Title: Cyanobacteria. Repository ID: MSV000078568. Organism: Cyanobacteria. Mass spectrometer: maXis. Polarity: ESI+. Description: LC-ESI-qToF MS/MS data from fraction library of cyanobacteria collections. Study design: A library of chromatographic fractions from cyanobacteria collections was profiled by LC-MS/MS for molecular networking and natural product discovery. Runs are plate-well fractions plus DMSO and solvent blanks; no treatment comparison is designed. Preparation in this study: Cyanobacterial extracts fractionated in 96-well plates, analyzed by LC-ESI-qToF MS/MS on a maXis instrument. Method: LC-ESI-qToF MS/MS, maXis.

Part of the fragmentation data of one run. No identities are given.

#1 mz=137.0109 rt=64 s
{106.9991, 100}
{116.0036, 72}
{97.9949, 41}
{125.0105, 14}
{108.9974, 11}
{85.0150, 9}
{105.9826, 9}
{120.0037, 9}
{126.0116, 9}
{98.9841, 8}
{108.0121, 8}
{109.0132, 8}
{99.9903, 7}
{95.0249, 7}
{107.9925, 7}
{106.9702, 7}
{124.9884, 7}
{121.0414, 6}

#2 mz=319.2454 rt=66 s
{162.9732, 100}
{240.9868, 45}
{180.9827, 30}
{164.9705, 10}
{242.9795, 6}
{243.0847, 6}
{258.9947, 5}
{222.9746, 5}
{260.9937, 5}
{239.0560, 4}
{181.9813, 4}
{163.9737, 4}
{193.0607, 4}
{196.9933, 4}
{67.9722, 4}
{216.9983, 4}
{198.9959, 4}
{207.0177, 3}

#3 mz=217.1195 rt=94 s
{137.0007, 100}
{146.0088, 76}
{147.0080, 26}
{137.9979, 24}
{116.0039, 19}
{140.9972, 15}
{193.0365, 14}
{176.9345, 12}
{138.9992, 12}
{143.9835, 12}
{152.9929, 12}
{159.0072, 12}
{123.1216, 12}
{125.0088, 12}
{176.0119, 11}
{123.0267, 11}
{118.9253, 11}
{175.1050, 11}

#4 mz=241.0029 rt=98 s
{162.9734, 100}
{180.9833, 35}
{163.9814, 8}
{198.9943, 6}
{181.9879, 5}
{139.0553, 4}
{179.9675, 4}
{210.9623, 4}
{165.0427, 4}
{211.0259, 4}
{172.0796, 4}
{221.1193, 4}
{155.0302, 4}
{179.1090, 4}
{148.0688, 4}
{181.1360, 3}
{166.9810, 3}
{186.0049, 3}

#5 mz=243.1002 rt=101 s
{162.9739, 100}
{180.9852, 31}
{166.9944, 25}
{163.9773, 15}
{164.9682, 12}
{241.1060, 12}
{182.9830, 7}
{226.9386, 7}
{208.2340, 7}
{99.0096, 7}
{125.9371, 7}
{218.9731, 6}
{209.9287, 6}
{139.0410, 6}
{140.9812, 6}
{184.9775, 6}
{199.9929, 6}
{227.9229, 6}

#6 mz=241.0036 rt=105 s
{162.9730, 100}
{180.9844, 44}
{239.1247, 8}
{163.9769, 7}
{170.0471, 7}
{198.9955, 7}
{205.0563, 6}
{156.0179, 6}
{164.9667, 6}
{166.9968, 5}
{212.9962, 5}
{238.1073, 5}
{157.0112, 5}
{173.0547, 5}
{144.0433, 5}
{147.0078, 5}
{160.0728, 5}
{181.9870, 5}

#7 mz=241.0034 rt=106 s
{162.9731, 100}
{180.9845, 34}
{200.0945, 8}
{163.9743, 8}
{165.0837, 7}
{198.9949, 6}
{159.1199, 5}
{182.9822, 5}
{223.0944, 5}
{165.9823, 5}
{142.0181, 4}
{175.0893, 4}
{197.0383, 4}
{123.0444, 4}
{226.0585, 4}
{223.1717, 4}
{231.0642, 4}
{168.0601, 4}

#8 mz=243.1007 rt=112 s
{162.9737, 100}
{180.9832, 30}
{166.9652, 28}
{166.9976, 17}
{164.9677, 14}
{240.9875, 14}
{203.1143, 10}
{241.1079, 10}
{137.0583, 9}
{192.9919, 9}
{225.0806, 9}
{198.7817, 9}
{163.1441, 9}
{182.0902, 9}
{195.9248, 9}
{179.0713, 9}
{181.9855, 9}
{154.9407, 8}

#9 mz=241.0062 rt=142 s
{162.9735, 100}
{180.9834, 17}
{184.0185, 10}
{212.9991, 7}
{193.0892, 7}
{97.0656, 6}
{124.0070, 6}
{164.9894, 6}
{144.0318, 6}
{198.1236, 6}
{181.9835, 5}
{208.9729, 5}
{125.9668, 5}
{163.9762, 5}
{180.9408, 5}
{198.9591, 5}
{194.9574, 5}
{207.1732, 5}

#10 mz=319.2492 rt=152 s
{162.9732, 100}
{240.9870, 98}
{180.9849, 46}
{243.0838, 19}
{242.9796, 13}
{258.9977, 10}
{201.1293, 9}
{141.0931, 9}
{208.1141, 9}
{47.9613, 9}
{123.1202, 9}
{300.0854, 8}
{241.2003, 8}
{317.2028, 8}
{164.9667, 8}
{241.1062, 7}
{275.2385, 7}
{238.9650, 7}

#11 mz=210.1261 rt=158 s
{109.0995, 100}
{163.0401, 92}
{143.0688, 88}
{123.0341, 85}
{116.9670, 83}
{129.9736, 82}
{139.0372, 82}
{148.0162, 82}
{125.0218, 79}
{149.9666, 78}
{154.0513, 76}
{162.0431, 75}
{177.0013, 75}
{195.1272, 74}
{178.1070, 72}
{141.0398, 71}
{159.0328, 71}
{151.1507, 68}

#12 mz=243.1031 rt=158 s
{162.9729, 100}
{241.1045, 17}
{187.0054, 13}
{180.9868, 13}
{167.1086, 11}
{166.9961, 11}
{138.0067, 11}
{175.0108, 11}
{153.0575, 11}
{211.0697, 10}
{195.0854, 10}
{105.9776, 9}
{166.1213, 9}
{135.9527, 9}
{153.0255, 8}
{241.1451, 8}
{161.0061, 8}
{215.0517, 8}

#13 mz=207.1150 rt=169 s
{118.0793, 100}
{189.1614, 68}
{205.1253, 62}
{110.8714, 59}
{149.0948, 54}
{150.9494, 53}
{154.0514, 53}
{186.1141, 53}
{187.0600, 52}
{201.0815, 52}
{117.0760, 51}
{135.9273, 51}
{156.0261, 51}
{147.0150, 50}
{165.1253, 50}
{135.0791, 47}
{136.9733, 47}
{133.0865, 46}

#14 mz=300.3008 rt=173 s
{220.1003, 100}
{281.1021, 87}
{136.0874, 83}
{255.0307, 78}
{238.1167, 71}
{140.1436, 69}
{209.1482, 69}
{222.1075, 64}
{263.7314, 62}
{205.0180, 57}
{264.2310, 56}
{189.0792, 56}
{196.1041, 54}
{239.0565, 53}
{243.0456, 53}
{167.0690, 52}
{199.0408, 52}
{179.1415, 51}

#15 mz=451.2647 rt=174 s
{433.2157, 100}
{241.1053, 76}
{434.2221, 74}
{267.1203, 71}
{233.1120, 69}
{205.0824, 65}
{388.1767, 58}
{304.1424, 57}
{329.1723, 57}
{449.2089, 53}
{197.1253, 52}
{263.1229, 52}
{217.1162, 50}
{293.1401, 48}
{391.2101, 48}
{235.0936, 47}
{233.0764, 46}
{449.1732, 44}

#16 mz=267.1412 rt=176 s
{265.1399, 100}
{205.0874, 65}
{189.0546, 49}
{188.1268, 46}
{265.1025, 45}
{193.0817, 44}
{249.1142, 43}
{203.0641, 41}
{201.1292, 39}
{209.0739, 36}
{137.0943, 36}
{95.0500, 34}
{130.0780, 33}
{225.0677, 32}
{207.0218, 31}
{258.0840, 30}
{213.1068, 29}
{209.1286, 29}

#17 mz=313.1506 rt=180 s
{311.1473, 100}
{209.0790, 29}
{213.0739, 20}
{237.1080, 18}
{210.0808, 10}
{233.1145, 7}
{237.1458, 5}
{225.0774, 5}
{279.1599, 4}
{235.1305, 4}
{263.1673, 4}
{214.0771, 4}
{275.1625, 4}
{175.1513, 4}
{232.9497, 4}
{145.0991, 4}
{201.1264, 4}
{274.1042, 4}

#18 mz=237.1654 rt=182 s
{219.1376, 100}
{235.1301, 78}
{135.0798, 53}
{207.1059, 51}
{198.0652, 50}
{175.1453, 47}
{121.0642, 47}
{203.0898, 47}
{111.0789, 44}
{137.0944, 44}
{159.1192, 44}
{117.0673, 42}
{161.0948, 42}
{215.1131, 38}
{144.0631, 36}
{191.1535, 36}
{163.0795, 34}
{159.0179, 34}

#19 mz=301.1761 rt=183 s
{299.1876, 100}
{157.0644, 65}
{225.1135, 62}
{109.1011, 57}
{265.1391, 56}
{221.1119, 51}
{251.1186, 50}
{283.1207, 47}
{299.1321, 46}
{259.1262, 46}
{258.0535, 44}
{257.2285, 42}
{174.0333, 41}
{265.1813, 41}
{143.1119, 37}
{261.1495, 37}
{205.0200, 37}
{236.1376, 36}

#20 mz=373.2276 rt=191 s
{205.0842, 100}
{109.1020, 92}
{371.1826, 76}
{203.1084, 68}
{231.0941, 66}
{295.1857, 61}
{178.0880, 60}
{149.0603, 53}
{357.1982, 52}
{197.1359, 51}
{166.0952, 47}
{297.1855, 46}
{257.1093, 45}
{147.0848, 43}
{190.0732, 42}
{270.0335, 42}
{211.1588, 40}
{173.1360, 39}

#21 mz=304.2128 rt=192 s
{137.0985, 100}
{115.0753, 79}
{105.0676, 76}
{173.0818, 75}
{223.9388, 75}
{213.1643, 70}
{133.0897, 67}
{215.1414, 67}
{302.0881, 65}
{130.0753, 58}
{171.1152, 58}
{243.1068, 57}
{109.0701, 53}
{122.0990, 53}
{163.0066, 51}
{227.0838, 51}
{302.1584, 51}
{243.1746, 50}

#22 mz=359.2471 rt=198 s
{357.2038, 100}
{203.1039, 96}
{205.1205, 66}
{299.2005, 66}
{318.9255, 57}
{315.1736, 46}
{239.1435, 40}
{197.1290, 38}
{180.1366, 37}
{145.1001, 32}
{171.0770, 32}
{199.1140, 31}
{133.1019, 30}
{157.0980, 29}
{187.1108, 29}
{215.1402, 29}
{281.1840, 28}
{177.0546, 28}

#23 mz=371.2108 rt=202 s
{369.1962, 100}
{215.1077, 73}
{199.1134, 70}
{213.1229, 55}
{326.1611, 52}
{239.1501, 51}
{145.1018, 48}
{197.0670, 47}
{337.1793, 45}
{133.0591, 45}
{249.2492, 45}
{250.9464, 45}
{169.1007, 44}
{222.1155, 44}
{251.0872, 44}
{357.1741, 43}
{162.0942, 41}
{253.1630, 41}

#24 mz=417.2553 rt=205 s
{415.2084, 100}
{355.1861, 21}
{414.1822, 15}
{95.0498, 7}
{215.1403, 7}
{339.1823, 7}
{361.2358, 7}
{109.1016, 7}
{303.1548, 7}
{297.1080, 6}
{319.1538, 6}
{261.0892, 6}
{299.1017, 6}
{357.2058, 6}
{154.0718, 6}
{133.1000, 6}
{400.2211, 6}
{356.1981, 6}

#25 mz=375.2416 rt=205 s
{373.1971, 100}
{327.1544, 35}
{145.0997, 25}
{183.1185, 23}
{181.1026, 22}
{299.1977, 22}
{359.2221, 22}
{211.1492, 21}
{317.2120, 20}
{217.0867, 19}
{269.1827, 19}
{117.0716, 18}
{213.1276, 17}
{373.3011, 17}
{298.1458, 16}
{329.1925, 16}
{135.0859, 16}
{297.1400, 16}

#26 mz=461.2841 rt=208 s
{459.2386, 100}
{399.2183, 97}
{339.1885, 95}
{152.0668, 62}
{443.2869, 49}
{458.1931, 47}
{400.2091, 47}
{113.9881, 43}
{212.0754, 41}
{337.1929, 40}
{381.2074, 40}
{193.1210, 39}
{446.3211, 38}
{417.2250, 38}
{299.0399, 37}
{354.2179, 37}
{422.7137, 37}
{368.0458, 36}

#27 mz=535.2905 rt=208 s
{355.1863, 100}
{431.1985, 96}
{447.2315, 83}
{179.0759, 71}
{377.2337, 64}
{151.0782, 63}
{219.0809, 63}
{327.1949, 63}
{458.2290, 63}
{161.0905, 61}
{292.1499, 61}
{443.2283, 61}
{251.1352, 60}
{347.0935, 59}
{497.1358, 59}
{529.1993, 59}
{399.2047, 57}
{122.0721, 55}

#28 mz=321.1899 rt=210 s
{319.2206, 100}
{240.9874, 99}
{162.9763, 88}
{319.1537, 70}
{301.2171, 68}
{105.0686, 53}
{109.1002, 53}
{213.1563, 50}
{277.2164, 47}
{165.0852, 47}
{319.1910, 47}
{305.2036, 43}
{224.0869, 38}
{229.1974, 38}
{185.1310, 37}
{109.0793, 36}
{135.0571, 34}
{238.0966, 33}

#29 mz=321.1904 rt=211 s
{162.9726, 100}
{319.1859, 42}
{240.9872, 32}
{305.2146, 31}
{171.1353, 28}
{319.1488, 27}
{319.2257, 26}
{266.0648, 21}
{241.1028, 18}
{127.0735, 17}
{186.1288, 17}
{163.0768, 17}
{242.1144, 16}
{191.0667, 16}
{264.1532, 16}
{170.0851, 16}
{172.1180, 16}
{189.1708, 16}

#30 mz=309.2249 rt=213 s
{307.1850, 100}
{147.1183, 35}
{165.0906, 26}
{307.1558, 24}
{209.1187, 23}
{135.0527, 22}
{141.0695, 22}
{159.0732, 22}
{213.0417, 22}
{233.0547, 22}
{220.0899, 21}
{235.0578, 21}
{233.9578, 21}
{177.9676, 20}
{191.1118, 20}
{307.0991, 20}
{147.0964, 20}
{193.1325, 20}

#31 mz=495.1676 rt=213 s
{309.1291, 100}
{223.0937, 93}
{299.1114, 56}
{493.1239, 45}
{435.1115, 38}
{395.1634, 32}
{281.0968, 30}
{493.2135, 28}
{437.1208, 28}
{385.1457, 27}
{493.2311, 27}
{221.2545, 24}
{213.0714, 24}
{315.1938, 23}
{337.1302, 22}
{297.1898, 22}
{137.0592, 21}
{151.0762, 20}

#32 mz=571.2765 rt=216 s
{435.7339, 100}
{195.0614, 95}
{497.1367, 92}
{299.1078, 88}
{495.1240, 84}
{569.3072, 67}
{330.2404, 66}
{385.6996, 63}
{351.1698, 60}
{494.1253, 60}
{375.1279, 59}
{487.2492, 59}
{409.2016, 58}
{149.0993, 57}
{210.0869, 56}
{540.2629, 55}
{244.1130, 54}
{175.0519, 52}

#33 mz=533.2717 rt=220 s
{201.1228, 100}
{135.0768, 90}
{353.1747, 90}
{531.2398, 89}
{413.1872, 86}
{139.0756, 70}
{313.1832, 63}
{441.2052, 62}
{474.2287, 62}
{211.1187, 58}
{228.9965, 58}
{400.2273, 58}
{161.0963, 57}
{325.1715, 57}
{377.0849, 57}
{469.1619, 57}
{397.3107, 55}
{475.3238, 55}

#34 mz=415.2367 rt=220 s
{413.1907, 100}
{133.0620, 68}
{239.1427, 64}
{281.1852, 56}
{355.1818, 42}
{367.1604, 38}
{195.1181, 37}
{365.2320, 35}
{337.1930, 34}
{293.1317, 34}
{352.6933, 33}
{222.0846, 33}
{412.1538, 33}
{395.2336, 32}
{325.1798, 31}
{335.1151, 31}
{341.0862, 31}
{413.2763, 31}

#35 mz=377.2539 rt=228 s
{375.2139, 100}
{315.1947, 32}
{299.2019, 25}
{375.3079, 25}
{246.1230, 20}
{312.1872, 19}
{257.1516, 19}
{357.2108, 19}
{151.1136, 18}
{333.2073, 18}
{374.3040, 17}
{359.2230, 17}
{185.0943, 16}
{217.1166, 15}
{161.1371, 15}
{184.0886, 15}
{143.0790, 14}
{291.1646, 14}

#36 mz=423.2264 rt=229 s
{421.2538, 100}
{421.2126, 84}
{420.2405, 56}
{281.1494, 35}
{359.1623, 32}
{373.1710, 30}
{363.2181, 29}
{295.1151, 29}
{333.2388, 27}
{344.2252, 27}
{273.1035, 26}
{255.1332, 26}
{195.1157, 25}
{217.0813, 25}
{420.2007, 25}
{273.1846, 25}
{232.1090, 24}
{357.2024, 24}

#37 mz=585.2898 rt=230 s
{309.1283, 100}
{281.0991, 90}
{395.1646, 53}
{223.0938, 43}
{299.1077, 43}
{481.2097, 32}
{583.2563, 31}
{213.0758, 28}
{385.1437, 25}
{163.0778, 23}
{282.0999, 21}
{343.1591, 18}
{583.3495, 18}
{525.2738, 17}
{239.8731, 17}
{330.1801, 17}
{324.1801, 16}
{437.1987, 16}

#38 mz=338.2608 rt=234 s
{336.2197, 100}
{335.2208, 93}
{336.1822, 38}
{121.1039, 35}
{180.0904, 32}
{215.0689, 30}
{166.0976, 28}
{115.9839, 28}
{147.1164, 28}
{301.1112, 28}
{197.1555, 27}
{131.0875, 27}
{245.0815, 27}
{276.2165, 27}
{169.9900, 26}
{221.1489, 26}
{253.1370, 26}
{258.2733, 26}

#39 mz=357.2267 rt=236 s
{355.1873, 100}
{294.1586, 27}
{199.1049, 26}
{355.2416, 26}
{307.1830, 26}
{295.1704, 24}
{355.1271, 21}
{274.1864, 20}
{151.1036, 19}
{175.1104, 18}
{193.1195, 18}
{212.1490, 18}
{215.1652, 18}
{246.1574, 18}
{339.1898, 18}
{258.0871, 18}
{199.0319, 17}
{255.1704, 17}

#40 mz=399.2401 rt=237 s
{339.1917, 100}
{340.1956, 39}
{397.2555, 37}
{156.0892, 36}
{397.2043, 31}
{131.0846, 28}
{177.0511, 27}
{374.1931, 27}
{280.1426, 26}
{310.1721, 25}
{133.0971, 25}
{136.0448, 25}
{145.0672, 25}
{321.2631, 25}
{111.0445, 24}
{284.9389, 24}
{151.1183, 24}
{175.0747, 24}

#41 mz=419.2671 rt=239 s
{417.2234, 100}
{341.2085, 33}
{201.1253, 24}
{283.1250, 20}
{311.1615, 19}
{357.1729, 19}
{376.1901, 19}
{149.0211, 18}
{283.1551, 18}
{402.2094, 18}
{237.1045, 17}
{264.1872, 17}
{215.1391, 17}
{361.1072, 17}
{239.1772, 17}
{355.1650, 17}
{387.1250, 17}
{159.9799, 16}

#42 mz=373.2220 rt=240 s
{295.1857, 100}
{371.2102, 93}
{313.1838, 84}
{323.2015, 60}
{218.0883, 46}
{138.0810, 45}
{257.1119, 45}
{352.3207, 45}
{189.0707, 44}
{240.1412, 43}
{359.2153, 42}
{171.0790, 41}
{232.0395, 41}
{168.8997, 40}
{309.1093, 39}
{336.2325, 39}
{151.0744, 39}
{246.9826, 39}

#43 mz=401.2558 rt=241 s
{399.2147, 100}
{339.1889, 20}
{323.2232, 20}
{109.1031, 15}
{341.2139, 14}
{359.2136, 13}
{398.2026, 13}
{239.1865, 12}
{351.1165, 12}
{323.1887, 12}
{287.1782, 11}
{280.1596, 10}
{329.2120, 10}
{339.2350, 10}
{346.1183, 10}
{201.0839, 10}
{213.0983, 10}
{227.0801, 10}

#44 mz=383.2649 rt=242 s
{156.0386, 100}
{281.1378, 66}
{381.2598, 54}
{365.2263, 47}
{363.2105, 42}
{381.2122, 40}
{309.1653, 37}
{169.0485, 32}
{175.1078, 32}
{240.1345, 32}
{183.0620, 30}
{247.1240, 29}
{313.1849, 29}
{222.1326, 28}
{188.0245, 27}
{327.2291, 26}
{241.1357, 25}
{249.1449, 25}

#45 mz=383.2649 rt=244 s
{156.0398, 100}
{281.1367, 61}
{365.2284, 41}
{305.1805, 40}
{255.1214, 39}
{307.1775, 38}
{313.1687, 38}
{240.1352, 37}
{309.1674, 33}
{325.1647, 31}
{318.1180, 30}
{245.1906, 28}
{165.1325, 26}
{139.0413, 25}
{157.1010, 25}
{327.2469, 25}
{366.2338, 25}
{139.0827, 25}

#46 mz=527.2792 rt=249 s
{213.0750, 100}
{525.2768, 93}
{209.0776, 88}
{313.1268, 85}
{337.1632, 73}
{307.1207, 68}
{494.2160, 55}
{148.0836, 51}
{505.1421, 51}
{291.1906, 50}
{287.0155, 50}
{203.1803, 49}
{225.1173, 49}
{315.1689, 49}
{251.1310, 48}
{299.1094, 47}
{173.0733, 46}
{370.8753, 46}

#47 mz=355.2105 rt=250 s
{353.2278, 100}
{312.1981, 36}
{279.0976, 33}
{295.1670, 31}
{317.2059, 31}
{353.2708, 29}
{289.1830, 28}
{279.1923, 23}
{321.1602, 23}
{335.2296, 23}
{317.2450, 22}
{307.1569, 21}
{319.2221, 21}
{201.1292, 20}
{229.1400, 20}
{251.1090, 19}
{266.1153, 19}
{288.9289, 19}

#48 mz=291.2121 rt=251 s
{273.1810, 100}
{289.1740, 98}
{289.2154, 91}
{160.1333, 78}
{161.0986, 64}
{217.1550, 59}
{274.1843, 58}
{137.1026, 58}
{275.2018, 56}
{232.1216, 49}
{150.0930, 48}
{144.0866, 45}
{251.1154, 44}
{189.0476, 44}
{125.0971, 43}
{206.0724, 42}
{227.0773, 41}
{226.0859, 40}

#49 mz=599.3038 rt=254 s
{323.1477, 100}
{299.1121, 74}
{309.1264, 61}
{381.1438, 54}
{331.1869, 50}
{295.1130, 45}
{337.2381, 45}
{495.2251, 45}
{596.2977, 44}
{597.3706, 38}
{541.8177, 35}
{583.1999, 34}
{383.2602, 32}
{303.8907, 31}
{137.0966, 30}
{467.1629, 30}
{134.1328, 29}
{519.4956, 29}

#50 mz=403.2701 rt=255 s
{401.2314, 100}
{317.1726, 17}
{347.2014, 16}
{113.1370, 15}
{324.1529, 15}
{392.8795, 14}
{136.0757, 14}
{109.1046, 14}
{144.0535, 14}
{315.6718, 13}
{91.9379, 13}
{171.0016, 13}
{177.0970, 13}
{185.1245, 12}
{346.2010, 12}
{163.0734, 12}
{174.0517, 12}
{293.1575, 12}

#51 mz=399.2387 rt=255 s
{397.2490, 100}
{381.2381, 80}
{382.2466, 66}
{109.1035, 65}
{361.2334, 57}
{341.2049, 52}
{131.0853, 50}
{110.1025, 50}
{275.2365, 50}
{303.1315, 49}
{213.1657, 48}
{331.1585, 47}
{101.0660, 46}
{344.2341, 45}
{173.1315, 44}
{201.1243, 44}
{318.0698, 44}
{364.3147, 44}

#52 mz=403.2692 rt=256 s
{401.2304, 100}
{312.6809, 18}
{322.1391, 18}
{341.6841, 17}
{385.2690, 17}
{401.1681, 17}
{222.1395, 16}
{335.1501, 15}
{287.0630, 15}
{114.0617, 15}
{267.2144, 15}
{141.0555, 14}
{182.0996, 14}
{238.1330, 13}
{299.2018, 13}
{177.1049, 13}
{340.1080, 13}
{303.2355, 13}

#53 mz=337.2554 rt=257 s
{335.2196, 100}
{273.1924, 6}
{317.2059, 6}
{184.0759, 5}
{266.1389, 5}
{191.1759, 4}
{304.2204, 4}
{241.1178, 4}
{207.0798, 4}
{249.1901, 4}
{277.1799, 4}
{121.0645, 4}
{179.0700, 4}
{245.1669, 4}
{263.1350, 4}
{236.0190, 4}
{98.9725, 4}
{131.0858, 4}

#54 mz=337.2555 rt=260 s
{335.2189, 100}
{335.1811, 12}
{299.1960, 10}
{137.0571, 9}
{173.1342, 9}
{257.1547, 9}
{207.1744, 9}
{301.2171, 9}
{154.0639, 8}
{325.7099, 7}
{187.1516, 7}
{259.0869, 7}
{273.1806, 7}
{134.9778, 7}
{235.1611, 7}
{278.2026, 7}
{147.1221, 7}
{315.1703, 7}

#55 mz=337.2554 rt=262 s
{335.2183, 100}
{277.1803, 39}
{291.2360, 25}
{223.1016, 24}
{103.9896, 23}
{173.1316, 23}
{195.1001, 23}
{250.0957, 22}
{334.1421, 22}
{208.9367, 22}
{220.0449, 22}
{289.1581, 22}
{143.0880, 21}
{317.2069, 21}
{122.0736, 21}
{185.1304, 21}
{315.0926, 21}
{299.2020, 20}

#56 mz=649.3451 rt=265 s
{155.0704, 100}
{345.1536, 54}
{241.1072, 48}
{259.1184, 45}
{431.1894, 39}
{305.1588, 34}
{219.1197, 26}
{173.0805, 25}
{477.2302, 25}
{478.2357, 24}
{391.1951, 20}
{346.1553, 19}
{287.1505, 18}
{327.1430, 15}
{201.1139, 15}
{260.1218, 14}
{242.1108, 11}
{459.2278, 11}

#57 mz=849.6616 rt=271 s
{579.3928, 100}
{309.1732, 65}
{291.1639, 46}
{580.3931, 34}
{327.1830, 34}
{292.1651, 14}
{345.1925, 12}
{310.1781, 12}
{328.1834, 11}
{473.2728, 11}
{581.4042, 8}
{561.3807, 8}
{482.1580, 8}
{286.1777, 7}
{394.2690, 7}
{395.1823, 7}
{473.2165, 7}
{489.2491, 7}

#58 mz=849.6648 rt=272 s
{579.3900, 100}
{309.1733, 78}
{291.1627, 66}
{327.1814, 37}
{580.3956, 29}
{310.1749, 24}
{345.1986, 19}
{311.1820, 16}
{577.3651, 16}
{543.3702, 14}
{292.1619, 13}
{315.1889, 13}
{581.3995, 13}
{561.3787, 12}
{346.1972, 12}
{313.1736, 11}
{469.2305, 11}
{523.9724, 11}

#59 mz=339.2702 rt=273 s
{337.2341, 100}
{319.2225, 18}
{301.2140, 15}
{217.1212, 14}
{179.1061, 12}
{133.0633, 11}
{166.1035, 9}
{189.1316, 9}
{320.2289, 9}
{189.2027, 9}
{203.1469, 9}
{287.0232, 9}
{291.1304, 9}
{191.1158, 8}
{281.1973, 8}
{305.2137, 8}
{207.0768, 8}
{319.2597, 8}

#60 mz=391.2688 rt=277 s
{293.2084, 100}
{389.2192, 98}
{315.1883, 83}
{187.1119, 78}
{312.1778, 62}
{327.1824, 57}
{224.1041, 55}
{353.7052, 53}
{293.1029, 52}
{171.0587, 48}
{210.1087, 48}
{389.2728, 48}
{120.0134, 47}
{344.2414, 47}
{373.2386, 47}
{153.1389, 45}
{123.0825, 43}
{215.1428, 43}

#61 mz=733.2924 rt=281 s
{398.0876, 100}
{400.0847, 46}
{334.1404, 21}
{156.1379, 16}
{358.1490, 16}
{399.0958, 14}
{336.1383, 12}
{234.0331, 11}
{359.2271, 10}
{335.1458, 9}
{300.0114, 9}
{355.1768, 8}
{135.0490, 8}
{401.2509, 8}
{123.0800, 7}
{149.9030, 7}
{323.1355, 6}
{184.9755, 6}

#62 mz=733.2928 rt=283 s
{398.0886, 100}
{400.0865, 59}
{334.1437, 23}
{358.1454, 17}
{399.0958, 16}
{401.0851, 10}
{336.1383, 9}
{156.1365, 8}
{140.1444, 6}
{284.0153, 6}
{302.0226, 6}
{335.1534, 6}
{359.1467, 5}
{236.0591, 5}
{179.0004, 5}
{295.1638, 4}
{177.0000, 4}
{254.0807, 4}

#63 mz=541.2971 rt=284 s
{498.4923, 100}
{507.5013, 54}
{337.1631, 46}
{538.3178, 43}
{527.2181, 34}
{494.1306, 30}
{462.2376, 29}
{215.1570, 29}
{243.0864, 29}
{506.2909, 28}
{115.9671, 28}
{280.0668, 28}
{391.7199, 28}
{519.9663, 28}
{209.0799, 27}
{353.1696, 27}
{466.2463, 27}
{206.0554, 26}

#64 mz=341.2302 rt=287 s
{339.1908, 100}
{323.1985, 39}
{199.1436, 35}
{339.2485, 35}
{283.2050, 31}
{275.1986, 30}
{223.0142, 27}
{266.2090, 26}
{141.1279, 22}
{135.0810, 22}
{257.2024, 22}
{258.0935, 22}
{321.2488, 21}
{329.2188, 21}
{129.0242, 21}
{195.1156, 21}
{237.1318, 21}
{197.0382, 20}

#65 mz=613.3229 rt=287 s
{323.1446, 100}
{237.1102, 83}
{324.1426, 63}
{341.2107, 59}
{611.3585, 58}
{296.1208, 57}
{317.2051, 51}
{283.7243, 50}
{299.1077, 46}
{310.1546, 44}
{510.2417, 44}
{245.1033, 43}
{495.6541, 42}
{322.0911, 41}
{483.2443, 41}
{500.2275, 41}
{281.2862, 40}
{303.1197, 39}

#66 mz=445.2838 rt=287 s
{443.2679, 100}
{383.2183, 99}
{251.1716, 85}
{311.3192, 78}
{411.6821, 77}
{443.2275, 77}
{442.2520, 72}
{187.1165, 71}
{91.0543, 69}
{202.9957, 68}
{427.1836, 68}
{443.3169, 68}
{310.1757, 66}
{341.7229, 66}
{163.0726, 65}
{260.2651, 65}
{273.1463, 65}
{386.1816, 65}

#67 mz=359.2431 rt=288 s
{357.2047, 100}
{315.1914, 78}
{173.0625, 63}
{195.1211, 59}
{196.1133, 57}
{319.0661, 57}
{187.0348, 56}
{147.1138, 55}
{211.1444, 55}
{244.0763, 54}
{139.0787, 53}
{213.1108, 53}
{352.1895, 53}
{121.1008, 52}
{243.0670, 52}
{297.1454, 52}
{137.0581, 51}
{137.0959, 50}

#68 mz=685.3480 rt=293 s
{295.1203, 100}
{237.1093, 56}
{223.0928, 48}
{581.2650, 48}
{409.1823, 45}
{309.1242, 44}
{291.1602, 42}
{396.1587, 40}
{495.2194, 40}
{313.1293, 36}
{299.1180, 34}
{381.1454, 33}
{413.1659, 33}
{399.2262, 31}
{419.2470, 31}
{571.2317, 31}
{137.1008, 30}
{195.0604, 30}

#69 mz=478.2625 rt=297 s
{399.2093, 100}
{402.2271, 96}
{475.2969, 86}
{341.2090, 83}
{170.0709, 78}
{476.2374, 75}
{169.0992, 71}
{238.0987, 71}
{316.2441, 71}
{186.9157, 65}
{430.1758, 65}
{229.0337, 62}
{309.1330, 62}
{400.2211, 62}
{218.9534, 61}
{135.1184, 60}
{300.1036, 60}
{403.1963, 60}

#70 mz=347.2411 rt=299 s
{299.1116, 100}
{147.1162, 90}
{267.1553, 87}
{137.0590, 84}
{253.2136, 79}
{100.9697, 78}
{95.9296, 75}
{138.9665, 75}
{145.1012, 75}
{147.0757, 75}
{171.1209, 75}
{324.1199, 75}
{181.0625, 70}
{201.1237, 70}
{227.0534, 70}
{141.1377, 68}
{186.7742, 68}
{259.1438, 68}

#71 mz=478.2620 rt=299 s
{226.0561, 100}
{105.0715, 95}
{401.2314, 95}
{260.1346, 86}
{283.0886, 83}
{412.2203, 83}
{403.2442, 81}
{295.2047, 79}
{145.0413, 78}
{185.8752, 78}
{211.1740, 78}
{475.2690, 78}
{241.0647, 76}
{255.1711, 76}
{384.0076, 75}
{419.0966, 75}
{332.2014, 73}
{348.0057, 73}

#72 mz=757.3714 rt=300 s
{281.0998, 100}
{309.1324, 80}
{567.2395, 74}
{395.1657, 65}
{481.2074, 64}
{471.1923, 49}
{557.2173, 47}
{653.2811, 46}
{367.1307, 46}
{427.2382, 46}
{755.3865, 43}
{223.0916, 42}
{643.2574, 39}
{235.1174, 32}
{431.2784, 31}
{321.2104, 31}
{375.2071, 31}
{276.1411, 30}

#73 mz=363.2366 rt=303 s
{361.2379, 100}
{299.2007, 77}
{105.0604, 62}
{215.1397, 61}
{169.1045, 55}
{178.0169, 42}
{185.1398, 40}
{345.2498, 40}
{252.2112, 39}
{180.0270, 38}
{215.1134, 37}
{159.0805, 37}
{123.0824, 36}
{173.1286, 36}
{147.0856, 35}
{219.1392, 34}
{343.1787, 34}
{191.1399, 34}

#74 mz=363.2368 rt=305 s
{361.2347, 100}
{327.2282, 35}
{286.3121, 22}
{325.1601, 22}
{347.2490, 21}
{119.0952, 20}
{171.1159, 20}
{317.2082, 20}
{183.1131, 19}
{135.0769, 19}
{291.1404, 19}
{209.0974, 18}
{331.1818, 18}
{312.1601, 17}
{213.1269, 17}
{346.2414, 17}
{361.1466, 16}
{305.1752, 16}
